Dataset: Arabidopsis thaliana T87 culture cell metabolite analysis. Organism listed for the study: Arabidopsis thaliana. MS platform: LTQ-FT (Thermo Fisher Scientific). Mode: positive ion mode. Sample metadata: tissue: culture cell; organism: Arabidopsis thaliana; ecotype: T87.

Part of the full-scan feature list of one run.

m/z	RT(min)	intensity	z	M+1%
295.267	7.79	2.0e4	-	-
953.431	7.80	9.3e3	-	-
589.069	7.80	7.5e3	-	-
361.154	7.83	1.3e4	-	-
388.182	7.85	1.6e4	-	-
287.161	7.85	1.1e4	-	-
436.343	7.90	8.4e3	-	-
250.209	7.90	6.9e3	-	-
294.266	7.94	1.1e4	-	-
360.154	7.96	6.0e3	-	-
391.284	7.97	8.6e3	-	-
295.267	7.99	2.0e4	-	-
271.187	7.99	6.3e3	-	-
365.100	8.00	7.0e3	-	-
207.159	8.10	6.5e3	-	-
294.256	8.13	2.7e3	-	-
223.468	8.14	5.6e3	-	-
266.232	8.16	2.2e4	-	-
723.197	8.16	5.3e3	-	-
263.016	8.18	5.7e3	-	-
573.098	8.22	6.2e3	-	-
267.236	8.25	5.2e3	-	-
294.267	8.27	9.4e3	-	-
436.343	8.29	8.0e3	-	-
266.233	8.32	1.3e4	-	-
249.207	8.33	1.4e4	-	-
271.188	8.41	8.7e3	-	-
294.267	8.44	9.3e3	-	-
294.274	8.44	2.5e3	-	-
252.218	8.46	1.4e4	1	29
207.159	8.46	8.7e3	-	-
287.162	8.54	1.0e4	-	-
250.209	8.57	8.4e3	-	-
223.465	8.57	5.3e3	-	-
650.208	8.58	5.7e3	-	-
543.132	8.58	4.9e3	-	-
294.261	8.60	2.2e4	-	-
365.100	8.63	4.0e3	-	-
224.185	8.66	5.5e3	-	-
295.267	8.73	2.1e4	-	-
381.074	8.84	4.7e3	-	-
294.257	8.84	2.8e3	-	-
223.466	8.85	6.5e3	-	-
287.162	8.85	5.5e3	-	-
223.468	8.87	4.4e3	-	-
252.217	8.92	2.5e4	-	-
287.162	8.92	7.8e3	-	-
324.207	8.93	4.4e3	-	-
295.267	8.96	1.8e4	-	-
250.210	8.96	4.3e3	-	-
207.159	8.98	6.9e3	-	-
271.188	9.01	5.7e3	-	-
249.204	9.06	1.5e4	-	-
445.000	9.12	9.7e3	-	-
238.091	9.13	9.7e3	-	-
407.030	9.15	4.0e3	-	-
308.092	9.17	1.4e4	-	-
252.217	9.18	1.8e4	-	-
409.020	9.20	1.9e4	-	-
238.092	9.20	1.6e4	-	-
256.043	9.20	5.0e3	-	-
295.268	9.21	1.2e4	-	-
621.054	9.26	1.3e4	-	-
404.035	9.27	2.9e4	-	-
211.508	9.27	7.6e3	-	-
249.206	9.29	4.4e4	-	-
808.067	9.29	1.7e4	-	-
266.233	9.29	1.4e4	-	-
234.060	9.29	8.2e3	-	-
807.036	9.29	6.7e3	-	-
308.091	9.30	3.1e4	-	-
360.150	9.30	1.7e4	-	-
223.465	9.30	1.2e4	-	-
203.521	9.30	1.0e4	-	-
381.080	9.30	1.0e4	-	-
631.008	9.32	2.5e4	-	-
599.058	9.34	2.5e4	-	-
308.021	9.34	1.3e4	-	-
211.508	9.34	9.4e3	-	-
807.063	9.35	5.7e4	-	-
215.016	9.37	3.5e4	-	-
596.564	9.37	1.9e4	-	-
211.064	9.37	1.7e4	-	-
391.285	9.37	1.1e4	-	-
807.081	9.37	9.0e3	-	-
402.081	9.40	1.6e4	-	-
403.091	9.41	1.6e4	-	-
234.061	9.43	1.8e4	-	-
234.060	9.44	2.5e4	-	-
407.037	9.44	1.9e4	-	-
203.521	9.44	8.0e3	-	-
424.021	9.46	2.0e4	-	-
500.038	9.46	6.6e3	-	-
238.092	9.47	2.8e4	-	-
409.020	9.49	1.9e4	-	-
215.017	9.49	1.5e4	-	-
769.117	9.52	9.7e3	-	-
423.010	9.53	1.9e4	-	-
1170.198	9.53	1.4e4	-	-
596.063	9.55	4.1e4	-	-
